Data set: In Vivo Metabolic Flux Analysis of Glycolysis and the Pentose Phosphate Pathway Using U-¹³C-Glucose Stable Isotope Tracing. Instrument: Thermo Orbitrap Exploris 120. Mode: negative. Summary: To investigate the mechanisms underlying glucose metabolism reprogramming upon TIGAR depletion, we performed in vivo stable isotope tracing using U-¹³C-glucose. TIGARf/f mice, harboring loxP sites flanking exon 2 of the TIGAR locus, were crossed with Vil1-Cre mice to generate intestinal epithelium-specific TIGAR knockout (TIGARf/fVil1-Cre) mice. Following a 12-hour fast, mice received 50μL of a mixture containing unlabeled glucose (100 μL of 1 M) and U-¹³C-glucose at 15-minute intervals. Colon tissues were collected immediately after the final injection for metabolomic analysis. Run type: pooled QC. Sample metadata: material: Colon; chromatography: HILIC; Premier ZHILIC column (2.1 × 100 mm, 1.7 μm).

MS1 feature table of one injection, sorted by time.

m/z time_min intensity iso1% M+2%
117.0557 1.78 7.4e5 - -
71.0139 1.79 5.3e5 - -
441.0888 1.79 4.9e5 16 -
457.0628 1.79 3.3e5 18 11
141.0170 1.79 4.7e5 - -
87.0087 1.80 3.9e5 - -
249.0075 1.80 2.9e5 13 -
349.0765 1.80 8.7e5 13 -
71.0139 1.80 5.6e5 - -
365.0504 1.80 2.9e5 16 -
158.9391 1.80 2.5e5 - -
85.0295 1.80 2.4e5 - -
655.1135 1.80 2.0e5 29 -
127.0401 1.80 2.0e5 - -
283.0684 1.81 7.3e5 10 -
425.0627 1.81 4.3e5 15 -
325.0322 1.81 3.7e5 - -
443.0354 1.81 2.7e5 - -
135.0312 1.82 1.0e6 9 -
85.0043 1.82 6.9e5 - -
145.0143 1.82 2.4e5 - -
116.9286 1.82 9.8e5 - -
99.0088 1.82 5.1e5 - -
847.1987 1.82 4.4e5 - -
591.0740 1.82 4.0e5 - -
268.0708 1.83 8.4e5 10 9
803.2350 1.83 6.8e5 38 11
841.1877 1.83 6.0e5 34 16
863.1728 1.83 6.0e5 39 -
825.2173 1.83 5.9e5 42 12
592.0715 1.83 4.3e5 42 -
859.1545 1.83 3.6e5 - -
366.9986 1.83 3.5e5 10 -
353.0544 1.83 2.1e5 12 -
112.9880 1.83 2.0e5 - -
330.0692 1.83 9.2e5 12 -
202.0788 1.83 7.3e5 18 -
633.1221 1.83 4.8e5 - -
203.0866 1.83 4.3e5 - -
661.1172 1.83 3.2e5 - -
